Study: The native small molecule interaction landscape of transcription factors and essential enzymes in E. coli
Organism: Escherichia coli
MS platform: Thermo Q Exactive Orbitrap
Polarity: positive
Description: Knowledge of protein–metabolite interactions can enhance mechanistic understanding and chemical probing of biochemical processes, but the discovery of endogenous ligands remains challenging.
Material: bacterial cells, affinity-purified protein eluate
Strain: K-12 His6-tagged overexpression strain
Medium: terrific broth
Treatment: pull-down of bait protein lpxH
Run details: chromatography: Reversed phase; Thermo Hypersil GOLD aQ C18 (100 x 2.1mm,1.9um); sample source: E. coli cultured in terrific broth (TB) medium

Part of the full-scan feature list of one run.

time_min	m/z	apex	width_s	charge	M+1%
0.09	117.959	1.3e5	13	-	-
0.28	118.089	1.2e5	15	-	-
0.31	265.130	1.1e5	13	-	-
0.50	118.156	9.4e4	8	-	-
0.58	265.134	1.4e5	45	-	-
0.78	118.157	1.4e5	15	-	-
0.80	265.130	1.2e5	13	-	-
0.82	265.363	1.5e5	12	-	-
0.90	293.243	2.4e5	7	-	-
0.92	239.224	5.8e8	7	1	13
0.92	279.263	1.4e7	8	1	15
0.92	301.224	1.2e7	7	1	13
0.92	317.219	3.9e6	6	1	10
0.92	200.104	8.9e5	6	-	-
0.92	178.143	2.5e5	6	-	-
0.94	219.243	1.6e7	7	1	12
0.94	255.219	4.8e6	6	1	13
0.94	240.222	4.2e6	6	-	-
0.94	242.218	1.3e6	7	1	16
0.94	319.258	2.8e5	7	-	-
0.94	1336.339	2.5e5	7	-	-
0.94	1336.427	2.0e5	6	-	-
0.94	180.101	1.9e5	5	-	-
0.96	118.123	4.1e8	22	1	7
0.96	257.219	6.3e6	6	1	13
0.96	277.201	3.5e6	5	1	17
0.96	297.183	1.5e6	4	-	-
0.96	160.086	1.2e6	7	-	-
0.96	222.086	8.7e5	7	-	-
0.96	238.080	5.2e5	4	-	-
0.96	337.146	4.3e5	7	-	-
0.96	355.196	3.3e5	6	-	-
0.96	1391.286	1.7e5	18	-	-
0.98	235.237	2.6e8	22	1	13
0.98	140.104	1.7e7	13	1	7
0.98	142.948	2.1e6	5	-	-
0.98	319.135	1.6e6	6	-	-
0.98	119.120	1.4e6	24	1	10
0.98	257.098	1.1e6	5	-	-
0.98	304.026	1.0e6	4	-	-
0.98	282.044	8.7e5	4	-	-
0.98	263.109	7.5e5	8	-	-
0.98	297.212	6.8e5	5	-	-
0.98	393.172	5.2e5	5	-	-
0.98	322.037	4.8e5	5	-	-
0.98	233.099	4.1e5	6	-	-
0.98	353.207	3.8e5	7	-	-
0.98	258.216	3.7e5	5	-	-
0.98	449.198	3.1e5	7	-	-
0.98	523.235	2.1e5	5	-	-
0.98	281.269	1.6e5	10	-	-
1.00	164.929	6.2e6	5	-	-
1.00	180.096	4.3e6	38	1	6
1.00	226.904	3.8e6	7	-	-
1.00	186.911	3.7e6	6	-	-
1.00	246.068	2.7e6	21	-	-
1.00	236.235	2.0e6	26	-	-
1.00	292.875	1.6e6	5	-	-
1.00	245.099	1.1e6	7	-	-
1.00	344.019	8.6e5	5	-	-
1.00	311.067	6.6e5	7	-	-
1.00	247.114	6.5e5	8	-	-
1.00	205.103	6.4e5	6	-	-
1.00	294.873	5.9e5	5	-	-
1.00	189.073	5.4e5	6	-	-
1.00	279.080	5.2e5	5	-	-
1.00	354.876	3.8e5	5	-	-
1.00	141.102	3.7e5	8	-	-
1.00	341.118	3.6e5	6	-	-
1.00	438.832	3.6e5	8	-	-
1.00	403.176	3.1e5	6	-	-
1.00	289.125	3.0e5	7	-	-
1.00	181.131	2.7e5	13	-	-
1.00	334.865	2.6e5	6	-	-
1.00	301.062	2.1e5	6	-	-
1.00	211.055	1.9e5	5	-	-
1.00	599.937	1.8e5	6	-	-
1.00	400.836	1.7e5	13	-	-
1.00	1391.369	1.3e5	14	-	-
1.02	286.060	6.1e6	27	1	7
1.02	266.896	1.9e6	7	-	-
1.02	332.868	1.8e6	6	-	-
1.02	398.839	1.1e6	6	-	-
1.02	414.032	9.1e5	18	-	-
1.02	173.078	8.2e5	8	-	-
1.02	460.840	7.3e5	7	-	-
1.02	376.858	6.4e5	6	-	-
1.02	203.088	5.8e5	7	-	-
1.02	200.125	5.8e5	7	-	-
1.02	482.821	5.2e5	13	-	-
1.02	267.080	4.1e5	7	-	-
1.02	270.893	3.9e5	6	-	-
1.02	500.858	3.9e5	5	-	-
1.02	544.822	3.7e5	7	-	-
1.02	438.858	3.5e5	6	-	-
1.02	291.140	3.3e5	8	-	-
1.02	314.055	2.8e5	6	-	-
1.02	195.060	2.6e5	8	-	-
1.02	248.084	2.3e5	9	-	-
1.02	522.840	2.2e5	8	-	-
1.02	321.151	2.2e5	8	-	-
1.02	727.979	2.2e5	9	-	-
1.02	672.767	2.1e5	12	-	-
1.02	330.050	2.0e5	9	-	-
1.02	225.070	1.9e5	6	-	-
1.02	858.768	1.9e5	12	-	-
1.02	379.901	1.7e5	11	-	-
1.02	351.060	1.7e5	7	-	-
1.02	292.180	1.6e5	11	-	-
1.02	544.796	1.5e5	16	-	-
1.02	289.063	1.5e5	5	-	-
1.02	132.138	1.4e5	10	-	-
1.02	359.129	1.4e5	5	-	-
1.02	774.786	1.2e5	7	-	-
1.04	436.014	2.3e6	19	1	11
1.04	352.032	1.7e6	22	1	12
1.04	476.007	9.3e5	21	-	-
1.04	498.014	8.4e5	15	-	-
1.04	457.996	8.3e5	19	-	-
1.04	171.062	6.4e5	8	-	-
1.04	301.125	6.0e5	8	-	-
1.04	581.997	5.5e5	20	-	-
1.04	665.979	5.2e5	18	-	-
1.04	603.978	5.1e5	15	-	-
1.04	625.961	4.8e5	15	-	-
1.04	687.961	4.7e5	13	-	-
1.04	749.961	4.2e5	14	-	-
1.04	215.088	3.2e5	7	-	-
1.04	332.915	3.2e5	8	-	-
1.04	606.822	2.7e5	6	-	-
1.04	650.786	2.5e5	8	-	-
1.04	815.907	2.5e5	15	-	-
1.04	354.048	2.4e5	11	-	-
1.04	333.151	2.3e5	7	-	-
1.04	481.261	2.2e5	5	-	-
1.04	709.915	2.0e5	8	-	-
1.04	560.015	2.0e5	9	-	-
1.04	345.151	1.6e5	7	-	-
1.04	537.981	1.6e5	16	-	-
1.04	151.034	1.4e5	6	-	-
1.04	631.948	1.3e5	8	-	-
1.04	775.888	1.3e5	19	-	-
1.04	159.062	1.2e5	5	-	-
1.04	515.149	1.2e5	8	-	-
1.04	1110.712	1.1e5	14	-	-
1.04	1026.731	1.0e5	7	-	-
1.06	392.024	2.2e6	21	1	10
1.06	497.989	1.7e6	21	1	13
1.06	432.017	1.5e6	21	-	-
1.06	370.043	1.3e6	21	-	-
1.06	603.953	1.1e6	19	-	-
1.06	541.978	9.9e5	19	-	-
1.06	326.053	8.0e5	30	-	-
1.06	519.997	6.5e5	19	-	-
1.06	217.104	6.2e5	8	-	-
1.06	261.130	5.0e5	8	-	-
1.06	169.949	4.5e5	16	-	-
1.06	303.140	4.0e5	8	-	-
1.06	305.156	3.9e5	8	-	-
1.06	771.943	3.9e5	12	-	-
1.06	259.115	3.8e5	7	-	-
1.06	801.813	3.4e5	8	1	47
1.06	709.943	3.1e5	18	-	-
1.06	1001.905	2.9e5	7	-	-
1.06	297.921	2.9e5	19	-	-
1.06	307.114	2.8e5	7	-	-
1.06	855.924	2.8e5	11	-	-
1.06	833.943	2.8e5	16	-	-
1.06	525.984	2.6e5	9	-	-
1.06	393.208	2.5e5	5	-	-
1.06	588.786	2.4e5	16	-	-
1.06	917.924	2.4e5	18	-	-
1.06	349.182	2.4e5	6	-	-
1.06	939.906	2.4e5	14	-	-
1.06	731.924	2.4e5	14	-	-
1.06	347.166	2.3e5	5	-	-
1.06	753.906	2.2e5	20	-	-
1.06	1023.888	2.0e5	12	-	-
1.06	522.814	2.0e5	13	-	-
1.06	460.012	1.9e5	11	-	-
1.06	298.922	1.8e5	9	-	-
1.06	811.961	1.8e5	18	-	-
1.06	438.879	1.7e5	6	-	-
1.06	837.889	1.5e5	14	-	-
1.06	700.832	1.5e5	14	-	-
1.06	551.836	1.5e5	9	-	-
1.06	899.890	1.3e5	12	-	-
1.06	229.104	1.3e5	6	-	-
1.06	413.265	1.2e5	13	-	-
1.06	778.731	1.2e5	8	-	-
1.06	877.906	1.1e5	19	-	-
1.06	606.020	9.1e4	22	-	-
1.08	530.827	4.4e6	13	1	8
1.08	563.960	1.4e6	20	-	-
1.08	358.917	9.9e5	19	-	-
1.08	448.862	9.6e5	9	-	-
1.08	1220.721	8.3e5	13	-	-
1.08	339.908	7.8e5	9	-	-
1.08	1326.683	6.6e5	7	1	19
1.08	870.698	6.3e5	13	-	-
